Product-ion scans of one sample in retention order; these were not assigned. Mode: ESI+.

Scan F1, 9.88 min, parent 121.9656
>20%: 121.9651 | <20%: 105.0674, 110.0635

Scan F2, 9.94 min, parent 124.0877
>20%: 124.0872 | <20%: 83.0596

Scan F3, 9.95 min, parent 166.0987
>20%: 124.0851, 125.0854, 166.1009 | <20%: 83.0586, 84.0442, 97.0753, 107.0606, 124.1512, 126.0791, 137.1097, 148.0854

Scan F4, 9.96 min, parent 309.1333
>20%: 309.1301 | <20%: 90.9719, 123.0432, 141.0705, 169.0832, 170.9628, 195.1044, 196.0874, 213.0077, 213.9813, 240.2390, 242.9131, 243.0198, 254.0746, 263.1064, 267.1203, 307.0793, 307.1621

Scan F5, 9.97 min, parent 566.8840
>20%: 90.9778, 226.9522, 362.9254, 430.9198 | <20%: 158.9590, 184.8536, 197.1100, 234.9662, 256.9079, 282.2780, 283.0216, 294.9443, 299.2722, 301.2957, 310.3054, 327.3297, 430.9890, 433.0439, 546.5278, 563.3757, 565.0634, 565.3744

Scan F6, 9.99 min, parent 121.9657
>20%: 121.9650 | <20%: 122.0724, 122.0973

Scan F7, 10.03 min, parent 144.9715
>20%: 121.9657 | <20%: 103.9553, 121.9259, 122.9677, 123.9647, 131.9623

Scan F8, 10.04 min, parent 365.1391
>20%: 90.9752, 158.9654, 226.9519, 365.1346 | <20%: 91.0119, 129.9883, 149.0587, 150.1010, 159.9664, 161.0180, 162.9953, 185.0823, 204.1038, 226.9172, 227.9595, 230.9839, 236.1369, 252.8684, 274.2272, 307.2297, 318.1697, 363.2827

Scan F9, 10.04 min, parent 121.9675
>20%: 121.9654 | <20%: 80.9396, 101.9517

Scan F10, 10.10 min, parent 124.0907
>20%: 84.0433, 84.0562

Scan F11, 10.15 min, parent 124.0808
>20%: 83.0587, 107.0575

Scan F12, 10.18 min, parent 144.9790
>20%: 121.9659, 144.9807 | <20%: 97.0412, 116.9705, 122.9688, 123.9653, 131.9608

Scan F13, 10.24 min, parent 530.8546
>20%: 90.9761, 158.9634, 226.9509 | <20%: 132.9875, 164.0030, 170.9620, 189.0444, 195.9412, 213.9831, 227.0533, 227.9577, 275.1017, 294.9431, 329.1543, 329.2027, 347.9211, 362.9568, 366.3173, 397.0199, 399.7549, 465.2393, 496.9485

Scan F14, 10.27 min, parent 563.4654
>20%: 90.9770, 158.9663, 226.9528, 362.9259, 560.5247, 561.3240, 563.4720 | <20%: 90.9550, 113.0849, 170.9515, 218.9215, 223.9373, 294.9368, 298.9351, 325.9423, 356.2168, 362.8691, 401.0616, 426.9349, 430.9170, 459.2971, 561.0575

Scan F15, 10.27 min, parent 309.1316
>20%: 309.1321 | <20%: 140.9775, 143.1478, 169.0314, 172.8333, 172.9795, 175.0321, 195.9700, 213.9803, 240.9286, 249.1158, 266.7690, 266.9850, 307.1641

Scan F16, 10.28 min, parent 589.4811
>20%: 587.5508, 589.4822 | <20%: 157.9621, 188.0049, 189.0560, 205.0811, 216.9220, 226.9569, 227.9570, 233.0972, 235.1551, 256.9686, 288.0052, 298.9782, 307.2585, 344.2251, 387.9235, 472.0009, 522.8274, 548.1017, 566.9963, 586.9938

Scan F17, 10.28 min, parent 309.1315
>20%: 309.1334 | <20%: 90.9749, 107.9671, 140.0657, 158.9669, 172.9777, 179.0403, 222.9764, 224.8555, 229.1032, 236.0949, 240.9751, 241.0084, 241.0514, 241.9731, 263.9510, 268.2615

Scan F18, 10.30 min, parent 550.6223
>20%: 550.6276 | <20%: 136.9782, 140.8994, 158.9626, 190.9322, 193.0839, 216.9323, 219.0030, 226.9522, 267.1566, 276.9489, 297.9011, 298.3474, 299.3416, 300.3548, 409.0294, 446.7781, 468.9627, 470.2602, 547.4893, 548.5989, 549.0340

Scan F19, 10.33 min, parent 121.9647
>20%: 121.9646 | <20%: 80.9401, 98.9494, 103.9554

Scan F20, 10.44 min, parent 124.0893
>20%: 124.0867 | <20%: 83.0621, 84.0744

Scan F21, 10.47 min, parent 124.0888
>20%: 124.0865 | <20%: 82.0647, 84.0431, 100.9468

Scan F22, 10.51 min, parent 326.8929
>20%: 90.9751, 158.9614 | <20%: 90.9509, 95.0469, 159.0120, 190.0205, 208.9171, 209.1147, 213.0778, 228.8920, 244.8851, 261.0706, 279.8972, 280.2790, 281.9019, 284.9253, 325.1226, 325.1586, 325.2347, 325.3761

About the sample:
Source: Homo sapiens
Acquired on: impact
Study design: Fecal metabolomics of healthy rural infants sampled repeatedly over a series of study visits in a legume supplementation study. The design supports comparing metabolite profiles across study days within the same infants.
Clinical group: healthy
Method: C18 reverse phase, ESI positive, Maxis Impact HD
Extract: ethanol-water (9:1)
Material: feces
Time: day 12
Dataset: Malawi Legume Study
Tags: Stool, metabolomics
